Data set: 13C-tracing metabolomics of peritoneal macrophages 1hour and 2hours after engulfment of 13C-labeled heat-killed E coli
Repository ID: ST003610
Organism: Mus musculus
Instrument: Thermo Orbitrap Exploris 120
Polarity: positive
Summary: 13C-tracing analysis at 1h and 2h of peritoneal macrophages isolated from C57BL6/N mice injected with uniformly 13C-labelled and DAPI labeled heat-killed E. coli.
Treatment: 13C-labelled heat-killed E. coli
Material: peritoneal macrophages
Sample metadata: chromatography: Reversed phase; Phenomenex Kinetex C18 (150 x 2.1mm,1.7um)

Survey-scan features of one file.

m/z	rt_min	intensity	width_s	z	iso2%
175.480	4.17	4.8e4	7	-	-
264.943	4.17	4.6e4	3	-	-
74.032	4.17	4.0e4	2	-	-
306.424	4.17	3.8e4	4	-	-
163.491	4.18	4.6e4	7	-	-
248.902	4.18	4.0e4	3	-	-
173.959	4.18	3.8e4	3	-	-
202.012	4.19	4.9e4	3	-	-
255.939	4.19	3.7e4	5	-	-
138.980	4.19	5.9e4	2	-	-
96.515	4.19	3.9e4	4	-	-
133.975	4.19	9.4e4	4	-	-
193.989	4.19	5.5e4	8	-	-
154.486	4.20	3.9e4	4	-	-
143.959	4.20	1.0e5	3	-	-
128.971	4.20	4.5e4	9	-	-
102.533	4.20	3.7e4	4	-	-
90.507	4.21	9.2e5	2	-	-
68.993	4.21	8.2e5	2	-	-
182.980	4.21	4.6e4	6	-	-
108.023	4.21	4.1e4	7	-	-
184.986	4.21	7.1e5	5	-	-
91.028	4.21	1.4e5	8	-	-
101.011	4.22	6.5e4	5	-	-
103.051	4.22	3.6e4	7	-	-
77.999	4.23	7.5e5	9	-	-
69.495	4.23	4.4e4	2	-	-
101.012	4.23	8.1e4	4	-	-
249.957	4.23	7.1e4	2	-	-
99.015	4.23	4.1e4	4	-	-
84.081	4.24	6.5e5	14	-	-
78.999	4.24	7.1e4	7	-	-
91.542	4.24	4.1e4	5	-	-
176.972	4.24	8.6e5	3	-	-
90.507	4.24	8.5e5	4	-	-
68.993	4.24	5.9e5	1	-	-
79.018	4.24	2.0e5	9	-	-
156.991	4.25	3.1e5	4	-	-
143.959	4.25	9.0e4	6	-	-
172.956	4.27	6.2e5	2	-	-
68.993	4.27	6.0e5	5	-	-
91.028	4.27	1.4e5	7	-	-
101.012	4.28	8.0e4	6	-	-
78.501	4.28	3.7e4	3	-	-
110.523	4.28	3.7e4	2	-	-
131.974	4.28	9.5e5	10	-	-
119.086	4.28	2.2e5	38	-	-
70.013	4.29	1.5e5	9	-	-
156.991	4.33	3.0e5	9	-	-
133.975	4.33	6.2e4	13	-	-
172.956	4.33	4.7e5	3	1	-
118.528	4.34	7.2e5	8	-	-
101.012	4.35	6.8e4	4	-	-
184.986	4.36	4.3e5	2	-	-
68.993	4.36	3.6e5	1	-	-
115.964	4.36	3.1e5	2	-	-
94.547	4.36	4.6e4	2	-	-
143.959	4.37	6.3e4	4	-	-
68.993	4.37	4.3e5	3	-	-
111.522	4.37	3.0e5	6	-	-
119.029	4.37	5.5e4	2	-	-
77.999	4.37	5.1e5	8	-	-
70.013	4.41	1.9e5	8	-	-
112.520	4.42	8.7e4	4	-	-
181.996	4.43	8.6e4	6	-	-
97.515	4.44	8.1e5	15	-	-
125.986	4.45	2.2e5	8	-	-
98.514	4.45	1.2e5	4	-	-
119.029	4.45	4.0e4	1	-	-
102.034	4.45	9.1e5	7	-	-
111.522	4.45	2.2e5	4	-	-
120.526	4.46	4.3e4	17	-	-
101.012	4.46	5.5e4	4	-	-
184.986	4.47	3.4e5	4	-	-
119.029	4.47	4.4e4	2	-	-
141.114	4.49	2.5e5	1	-	-
111.522	4.49	1.8e5	15	-	-
112.520	4.49	6.5e4	4	-	-
77.999	4.51	3.6e5	3	-	-
141.114	4.51	2.5e5	2	-	-
181.996	4.51	6.4e4	11	-	-
118.528	4.52	4.2e5	7	-	-
115.964	4.52	1.7e5	6	-	-
184.986	4.52	3.3e5	2	-	-
98.016	4.53	4.1e4	3	-	-
101.011	4.53	5.0e4	5	-	-
112.520	4.54	6.0e4	3	-	-
118.528	4.55	3.4e5	1	-	-
99.531	4.56	3.5e5	10	-	-
77.999	4.57	3.6e5	6	-	-
68.993	4.57	2.0e5	2	-	-
101.012	4.58	4.2e4	6	-	-
118.528	4.58	3.3e5	2	-	-
82.537	4.59	7.3e5	11	-	-
184.986	4.59	3.0e5	2	-	-
125.986	4.59	2.3e5	2	1	-
125.986	4.61	2.0e5	3	-	-
112.520	4.62	5.2e4	2	-	-
112.520	4.63	4.8e4	1	-	-
68.993	4.64	2.3e5	6	-	-
